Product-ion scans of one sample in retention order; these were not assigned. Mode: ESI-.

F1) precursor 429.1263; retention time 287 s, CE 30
<mz>72.9873 72.9939 207.0653 265.1496</mz>
<y>314 262 795 999</y>

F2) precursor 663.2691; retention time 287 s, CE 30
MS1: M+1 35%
<mz>125.0340 334.1092 460.1605 504.1640 619.2517 645.2710 663.2776</mz>
<y>18 15 120 45 124 46 999</y>

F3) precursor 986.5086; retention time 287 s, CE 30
<mz>986.4996 986.5277</mz>
<y>599 999</y>

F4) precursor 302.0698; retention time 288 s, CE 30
<mz>61.9882</mz>
<y>999</y>

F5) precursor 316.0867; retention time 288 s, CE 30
<mz>61.9886 256.2353</mz>
<y>999 60</y>

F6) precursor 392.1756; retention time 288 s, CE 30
<mz>313.1628</mz>
<y>999</y>

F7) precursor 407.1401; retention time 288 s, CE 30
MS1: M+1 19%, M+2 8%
<mz>59.0135 83.0557 116.0355 287.1012</mz>
<y>317 36 127 999</y>

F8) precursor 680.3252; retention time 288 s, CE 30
<mz>653.3681 680.3222</mz>
<y>51 999</y>

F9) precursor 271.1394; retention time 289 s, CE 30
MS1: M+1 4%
<mz>72.9910 157.0946 170.1316 214.1211</mz>
<y>307 405 562 999</y>

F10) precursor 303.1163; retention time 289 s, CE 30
<mz>59.0162 61.9864 117.0240 158.9577</mz>
<y>999 512 402 703</y>

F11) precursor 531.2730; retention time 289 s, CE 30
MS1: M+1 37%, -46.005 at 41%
<mz>372.1915 457.2267 457.2477 487.2489 501.2730 531.2806</mz>
<y>100 166 55 999 116 745</y>

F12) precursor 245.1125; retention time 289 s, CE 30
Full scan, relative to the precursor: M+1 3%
<mz>43.0208 45.0359 61.9885 97.0740 116.9553 148.9781 166.9828 185.1493 222.9390 223.8556 226.0656 226.2789</mz>
<y>253 248 851 286 675 118 999 263 721 723 726 581</y>

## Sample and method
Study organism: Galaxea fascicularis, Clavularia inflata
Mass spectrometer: ABI Sciex 6600 TripleTOF
Sample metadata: material: whole coral holobiont; time: 72 h; treatment: control (27 °C); method: HILIC, negative mode; chromatography: HILIC; ACQUITY UPLC BEH Amide (100 x 2.1mm,1.7um)
Project: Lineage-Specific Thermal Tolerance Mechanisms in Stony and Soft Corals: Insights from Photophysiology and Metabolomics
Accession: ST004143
